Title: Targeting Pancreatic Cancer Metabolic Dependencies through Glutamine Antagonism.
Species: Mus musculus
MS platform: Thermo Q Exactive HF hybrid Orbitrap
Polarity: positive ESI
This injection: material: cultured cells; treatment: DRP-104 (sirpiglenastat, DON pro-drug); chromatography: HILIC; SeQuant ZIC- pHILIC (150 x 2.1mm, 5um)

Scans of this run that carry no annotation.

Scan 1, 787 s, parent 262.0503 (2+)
{"peaks": [[262.0506, 100], [202.9771, 60], [176.9615, 55], [86.0971, 36], [244.0400, 15], [184.9665, 13], [71.0739, 11], [60.0816, 9], [121.9167, 5], [78.0395, 5], [78.0293, 5], [78.0162, 4], [121.9290, 4], [96.9955, 4], [121.9480, 4], [121.9026, 3], [212.8111, 3], [56.0503, 2], [121.8915, 2], [78.0501, 2], [78.0451, 2], [78.0216, 2], [78.0355, 2], [121.8759, 2], [78.0040, 1], [121.9668, 1], [108.9415, 1], [78.0551, 1]]}

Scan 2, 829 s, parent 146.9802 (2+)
{"peaks": [[123.9645, 100], [64.9281, 55], [78.0364, 36], [121.8876, 28], [121.9171, 26], [78.0146, 25], [78.0241, 25], [121.9299, 20], [121.9053, 19], [78.0087, 18], [78.0311, 14], [77.9995, 12], [121.9406, 11], [78.0432, 11], [121.9540, 10], [78.0475, 10], [93.7649, 9], [121.9227, 8], [127.2589, 8], [78.0189, 8], [121.8692, 7], [109.1034, 7], [77.9900, 6], [78.0683, 6], [125.6611, 6], [94.5745, 6], [76.4516, 6], [113.8335, 6]]}

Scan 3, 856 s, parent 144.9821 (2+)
{"peaks": [[121.9665, 100], [62.9299, 52], [121.9197, 20], [121.9440, 14], [78.0298, 14], [121.8989, 13], [78.0196, 11], [78.0432, 8], [144.9828, 5], [78.0507, 5], [109.1622, 5], [127.3286, 5], [121.9107, 3], [109.1711, 3], [103.9560, 3], [78.0716, 3], [73.0747, 3], [78.0046, 3], [88.5491, 3], [70.7791, 2], [160.6050, 2], [94.6244, 2], [78.0107, 2], [54.1875, 2], [54.3450, 2], [54.1945, 2]]}

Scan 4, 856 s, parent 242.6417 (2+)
{"peaks": [[121.9154, 100], [242.6411, 92], [78.0397, 80], [121.8950, 78], [78.0155, 78], [88.0399, 76], [121.9427, 68], [185.1284, 67], [78.0257, 67], [84.0815, 57], [134.0450, 48], [58.0660, 47], [213.2416, 45], [240.1707, 40], [306.2169, 39], [369.2487, 39], [351.2389, 39], [153.6124, 35], [121.9321, 35], [78.0479, 29], [351.6212, 26], [78.0196, 24], [121.8731, 24], [98.9845, 23], [78.0039, 23], [126.5928, 23], [334.2113, 23], [108.5339, 22]]}

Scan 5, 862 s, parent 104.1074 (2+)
{"peaks": [[104.1075, 100], [60.0816, 36], [121.9179, 10], [121.9408, 7], [78.0393, 6], [78.0276, 6], [121.8920, 5], [78.0142, 5], [58.0661, 5], [78.0352, 3], [121.9024, 3], [78.0463, 3], [78.0056, 3], [78.0199, 3], [121.8750, 3], [121.9328, 3], [78.0509, 2], [108.7367, 2], [121.9531, 2], [59.0736, 2], [108.7262, 2], [121.9625, 2], [114.9716, 1], [54.1896, 1], [77.9817, 1], [60.4816, 1], [78.4911, 1], [101.1037, 1]]}

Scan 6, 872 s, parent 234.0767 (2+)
{"peaks": [[144.9930, 100], [234.0771, 97], [78.0158, 38], [121.9145, 36], [78.0385, 33], [78.0282, 26], [121.9325, 23], [121.9442, 23], [213.4388, 17], [112.0736, 17], [121.9020, 17], [121.8912, 16], [78.0465, 15], [121.9622, 13], [78.0090, 12], [121.9521, 12], [78.0043, 11], [121.8775, 11], [78.0209, 10], [126.8839, 9], [78.0517, 9], [93.7647, 7], [108.7674, 7], [179.8301, 6], [100.4919, 6], [122.0281, 6], [126.9001, 6], [108.7855, 6]]}

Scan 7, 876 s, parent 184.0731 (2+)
{"peaks": [[184.0733, 100], [86.0971, 38], [125.0000, 26], [98.9847, 17], [60.0816, 9], [71.0737, 8], [121.9411, 5], [78.0406, 4], [121.9008, 4], [78.0193, 3], [121.9239, 3], [78.0256, 2], [78.0495, 2], [121.9133, 2], [78.0135, 2], [78.0070, 2], [121.9315, 2], [78.0352, 2], [78.0310, 2], [104.1074, 1], [121.8773, 1], [56.0502, 1], [121.8898, 1], [78.0022, 1], [127.1980, 1], [121.9603, 1], [77.9950, 1], [58.0660, 1]]}

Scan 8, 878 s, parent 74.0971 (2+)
{"peaks": [[74.0972, 100], [78.0145, 12], [78.0405, 10], [78.0261, 9], [78.0316, 7], [78.0200, 5], [78.0039, 4], [78.0495, 4], [78.0542, 3], [78.0727, 3], [77.9916, 2], [93.7624, 2], [78.0440, 2]]}

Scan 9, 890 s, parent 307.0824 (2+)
{"peaks": [[84.0451, 100], [130.0501, 83], [231.0438, 35], [121.9169, 26], [121.8982, 24], [121.9415, 23], [76.0400, 23], [78.0312, 21], [212.0336, 19], [78.0437, 18], [177.0327, 17], [235.0204, 16], [78.0157, 16], [179.0491, 13], [243.0428, 12], [85.0402, 12], [275.5662, 12], [78.0259, 9], [257.0784, 9], [78.0060, 8], [78.0211, 8], [121.9276, 8], [76.0221, 8], [298.5722, 7], [127.4166, 7], [78.0504, 7], [121.8781, 7], [93.7647, 6]]}

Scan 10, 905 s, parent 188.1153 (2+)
{"peaks": [[84.0451, 100], [133.5970, 84], [183.1494, 72], [165.1135, 62], [121.9150, 55], [78.0157, 47], [121.8950, 47], [121.9424, 46], [78.0268, 42], [102.0555, 40], [117.1023, 39], [100.5919, 37], [121.9256, 34], [78.0409, 34], [78.0323, 33], [228.1705, 30], [156.1078, 29], [130.0499, 28], [169.0976, 26], [78.0049, 26], [188.1153, 25], [246.1804, 25], [121.8719, 24], [214.8890, 22], [100.0763, 20], [114.5894, 20], [58.0661, 19], [78.0493, 17]]}

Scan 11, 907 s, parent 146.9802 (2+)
{"peaks": [[123.9646, 100], [64.9280, 46], [121.9254, 28], [78.0175, 26], [121.8967, 25], [78.0320, 20], [78.0379, 19], [121.9148, 14], [78.0267, 12], [121.9375, 11], [78.0436, 10], [78.0227, 10], [121.9477, 10], [121.9072, 9], [109.1043, 7], [109.0955, 7], [78.0088, 7], [109.1132, 7], [93.7630, 6], [78.0546, 6], [146.9810, 6], [78.0000, 6], [78.0503, 6], [121.8311, 6], [127.2652, 6], [121.8795, 6], [97.0109, 6], [56.6760, 5]]}

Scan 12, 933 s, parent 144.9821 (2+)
{"peaks": [[121.9665, 100], [62.9299, 46], [121.9206, 14], [78.0378, 11], [78.0144, 9], [121.9006, 7], [121.9458, 6], [121.9351, 6], [78.0502, 5], [78.0301, 5], [144.9828, 5], [121.8899, 5], [78.0250, 5], [78.0042, 4], [78.0196, 4], [78.0456, 4], [93.7615, 3], [126.9737, 3], [94.3626, 2], [122.9092, 2], [77.9934, 2], [82.5848, 2], [125.6143, 2], [121.8476, 2], [70.7899, 2]]}

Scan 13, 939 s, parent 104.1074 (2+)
{"peaks": [[104.1075, 100], [60.0816, 36], [58.0660, 6], [121.9178, 6], [78.0333, 4], [121.9401, 4], [78.0165, 4], [121.8996, 4], [78.0257, 4], [121.9322, 3], [78.0379, 3], [78.0455, 2], [121.8889, 2], [59.0737, 2], [78.0117, 2], [121.8714, 1], [78.0067, 1], [78.0500, 1], [78.0023, 1], [121.9637, 1], [108.8374, 1], [121.9547, 1], [77.9924, 1], [78.0571, 1], [76.1142, 1], [76.7470, 1], [60.0218, 1], [108.8691, 1]]}

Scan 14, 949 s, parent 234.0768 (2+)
{"peaks": [[144.9930, 100], [234.0772, 88], [78.0391, 22], [121.9429, 22], [121.9152, 20], [112.0736, 20], [121.8947, 18], [78.0151, 14], [121.9267, 12], [78.0311, 11], [78.0259, 11], [78.0206, 10], [78.0048, 8], [78.0521, 8], [213.4562, 7], [93.7640, 7], [121.8741, 7], [108.9397, 6], [121.9049, 6], [213.4359, 5], [94.4352, 5], [127.0664, 5], [121.9663, 5], [54.1943, 5], [180.0576, 5], [102.5740, 5], [82.6423, 5], [77.9942, 5]]}

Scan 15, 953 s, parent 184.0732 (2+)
{"peaks": [[184.0733, 100], [86.0971, 46], [124.9999, 28], [98.9848, 18], [121.9178, 15], [78.0391, 12], [121.8954, 11], [71.0739, 9], [60.0816, 7], [78.0250, 7], [121.9453, 7], [78.0189, 5], [78.0134, 5], [78.0308, 5], [121.9347, 4], [121.9268, 4], [108.8811, 3], [121.8716, 3], [78.0489, 3], [121.9623, 3], [108.8595, 3], [78.0024, 3], [78.0067, 2], [78.0445, 2], [126.9908, 2], [166.0500, 2], [74.5460, 2], [54.1859, 2]]}

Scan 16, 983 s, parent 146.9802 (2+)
{"peaks": [[123.9646, 100], [64.9281, 55], [121.9155, 43], [78.0142, 33], [121.9355, 31], [78.0388, 29], [78.0279, 23], [121.8873, 19], [121.8983, 16], [78.0493, 13], [121.9455, 13], [78.0185, 12], [78.0010, 12], [78.0328, 11], [126.9502, 10], [121.8721, 9], [121.9575, 9], [94.3451, 8], [108.8295, 8], [77.9923, 8], [146.9807, 8], [78.0540, 7], [51.1318, 6], [101.2118, 5], [63.8992, 5], [78.0059, 5]]}

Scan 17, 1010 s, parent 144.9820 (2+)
{"peaks": [[121.9663, 100], [62.9299, 49], [121.9185, 15], [121.8964, 11], [78.0402, 11], [121.9372, 9], [78.0256, 9], [78.0139, 7], [144.9820, 7], [78.0027, 5], [78.0311, 4], [78.0493, 4], [78.0194, 3], [121.9290, 3], [108.7606, 3], [121.8737, 3], [78.0452, 3], [54.1787, 3], [78.0072, 2], [93.7615, 2], [126.8516, 2], [121.8504, 2], [72.9087, 2], [78.0536, 2], [54.1938, 2], [149.8797, 2]]}

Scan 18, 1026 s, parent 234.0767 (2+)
{"peaks": [[144.9930, 100], [234.0771, 97], [112.0738, 24], [121.9196, 18], [78.0146, 13], [78.0360, 12], [121.9434, 9], [78.0297, 9], [121.9011, 7], [213.4459, 7], [121.8906, 7], [78.0486, 6], [78.0242, 5], [126.8894, 5], [78.0054, 5], [121.8729, 4], [93.7617, 4], [121.9654, 4], [78.0415, 4], [121.9326, 4], [126.8783, 4], [163.0029, 3], [126.8600, 3], [185.9232, 3], [108.7866, 3], [78.0734, 3], [132.5983, 3], [94.2812, 3]]}

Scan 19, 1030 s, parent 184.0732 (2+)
{"peaks": [[184.0734, 100], [86.0971, 44], [125.0002, 32], [121.8910, 27], [78.0157, 25], [98.9849, 24], [121.9358, 24], [78.0257, 22], [121.9107, 22], [78.0386, 19], [78.0305, 14], [78.0432, 14], [121.9214, 13], [121.9458, 12], [71.0740, 11], [78.0054, 10], [121.9598, 10], [121.8717, 8], [78.0505, 8], [60.0817, 7], [78.0007, 6], [78.0107, 6], [108.7554, 6], [126.8597, 6], [77.9901, 5], [121.8307, 5], [108.7454, 5], [107.0646, 5]]}

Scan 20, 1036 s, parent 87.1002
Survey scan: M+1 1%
{"peaks": [[87.1004, 100], [70.0740, 9], [78.0355, 5], [78.0241, 4], [78.0104, 3], [78.0465, 2], [78.0289, 2], [78.0159, 1], [78.0018, 1], [78.0402, 1], [77.9967, 1], [77.9882, 1], [58.9081, 1], [50.0437, 1]]}

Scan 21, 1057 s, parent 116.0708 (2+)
{"peaks": [[70.0659, 100], [116.0709, 16], [121.9179, 6], [121.8938, 5], [78.0374, 5], [78.0145, 4], [121.9358, 4], [78.0274, 4], [78.0030, 2]]}

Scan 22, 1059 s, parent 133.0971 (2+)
{"peaks": [[70.0659, 100], [121.9161, 48], [78.0376, 38], [78.0138, 34], [121.8977, 29], [116.0710, 28], [78.0242, 24], [121.9436, 22], [121.9323, 16], [78.0038, 15], [78.0295, 13], [121.8867, 12], [78.0500, 10], [109.0484, 10], [121.9570, 10], [127.1739, 8], [127.1958, 7], [78.0419, 7], [82.7040, 7], [65.3464, 6], [77.9927, 6], [52.0119, 6], [87.2633, 6], [54.1922, 6]]}

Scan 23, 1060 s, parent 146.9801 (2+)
{"peaks": [[123.9646, 100], [64.9280, 38], [121.9185, 37], [78.0277, 25], [78.0409, 19], [121.8985, 19], [78.0174, 17], [121.9440, 15], [121.8872, 14], [78.0118, 13], [78.0351, 12], [121.9070, 11], [78.0024, 10], [121.9333, 9], [78.0480, 9], [127.1595, 8], [78.0225, 8], [109.0412, 8], [127.1713, 7], [127.1839, 6], [146.9801, 6], [109.0293, 6], [121.8679, 6], [137.1697, 5], [58.6989, 5], [77.9906, 5], [138.5701, 5]]}

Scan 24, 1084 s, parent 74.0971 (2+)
{"peaks": [[74.0972, 100], [78.0368, 14], [78.0124, 12], [78.0234, 9], [78.0457, 6], [78.0509, 5], [78.0021, 5], [78.0178, 5], [78.0328, 4], [54.1908, 3], [77.9905, 3], [70.2325, 3], [94.3199, 2]]}

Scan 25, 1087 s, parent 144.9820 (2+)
{"peaks": [[121.9666, 100], [62.9299, 54], [78.0260, 14], [121.8969, 14], [121.9412, 13], [78.0354, 12], [121.9220, 11], [78.0128, 11], [144.9823, 9], [121.9107, 9], [121.8723, 6], [78.0506, 6], [78.0187, 6], [108.8368, 5], [78.0201, 5], [103.9564, 4], [78.0458, 4], [78.0051, 4], [78.0008, 4], [72.8588, 4], [54.1907, 4], [121.8866, 4], [77.9794, 3], [93.7584, 3], [126.9466, 3], [152.9052, 3], [82.9024, 3], [158.7505, 3]]}

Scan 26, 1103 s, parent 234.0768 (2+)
{"peaks": [[144.9931, 100], [234.0770, 88], [112.0737, 25], [121.8944, 12], [78.0377, 12], [78.0152, 11], [121.9354, 10], [121.9119, 9], [78.0249, 7], [78.0483, 6], [121.9229, 5], [108.7722, 4], [121.9589, 4], [78.0299, 4], [213.4346, 4], [121.8763, 3], [77.9827, 3], [78.0022, 3], [108.7635, 3], [78.0063, 3], [126.8803, 2], [163.0038, 2], [219.6612, 2], [216.7404, 2], [54.1787, 2], [94.2932, 2], [119.8441, 2], [164.3571, 2]]}

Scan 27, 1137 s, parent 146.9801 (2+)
{"peaks": [[123.9646, 100], [84.0814, 61], [64.9281, 59], [121.9346, 35], [78.0352, 32], [121.8864, 29], [121.9083, 27], [121.9253, 27], [78.0300, 25], [78.0101, 21], [130.0865, 15], [121.8967, 14], [78.0441, 13], [78.0152, 13], [77.9992, 12], [121.8654, 12], [78.0037, 11], [108.5923, 11], [121.9529, 10], [126.6602, 10], [78.0529, 9], [77.9878, 9], [78.0486, 9], [78.0183, 8], [146.9803, 8], [63.2898, 8], [126.6490, 7], [67.0549, 7]]}

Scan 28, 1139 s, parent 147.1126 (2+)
{"peaks": [[84.0814, 100], [121.9111, 53], [121.9372, 39], [121.8897, 38], [78.0129, 38], [78.0243, 34], [78.0383, 32], [121.9280, 23], [78.0330, 22], [78.0466, 15], [130.0860, 15], [121.8685, 12], [108.7250, 12], [78.0025, 11], [121.9544, 11], [121.9639, 10], [93.7605, 9], [121.8810, 9], [126.7847, 9], [77.9977, 8], [121.9024, 8], [54.1836, 8], [126.8278, 8], [92.5227, 7], [91.8201, 7], [94.2510, 7], [52.1228, 7]]}

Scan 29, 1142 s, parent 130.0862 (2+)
{"peaks": [[84.0815, 100], [130.0865, 19], [121.9131, 11], [78.0379, 10], [78.0162, 10], [78.0289, 8], [121.9256, 7], [121.9434, 6], [56.0504, 5], [78.0476, 5], [78.0040, 5], [121.8894, 5], [121.8999, 4], [121.9608, 4], [78.0231, 4], [78.0115, 4], [126.7349, 3], [121.8818, 3], [108.6527, 3], [78.0522, 3], [78.0728, 2], [77.9914, 2], [93.7581, 2], [94.1847, 2]]}

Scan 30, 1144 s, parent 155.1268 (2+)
{"peaks": [[90.0952, 100], [137.1036, 37], [121.9141, 10], [121.9392, 9], [78.0381, 9], [121.8928, 8], [78.0140, 7], [78.0250, 5], [60.0576, 5], [78.0306, 5], [121.9252, 4], [155.1275, 4], [78.0200, 3], [72.0715, 3], [78.0036, 3], [78.0519, 2], [78.0098, 2], [108.8299, 2], [121.8723, 2], [121.9045, 2], [108.8489, 2]]}
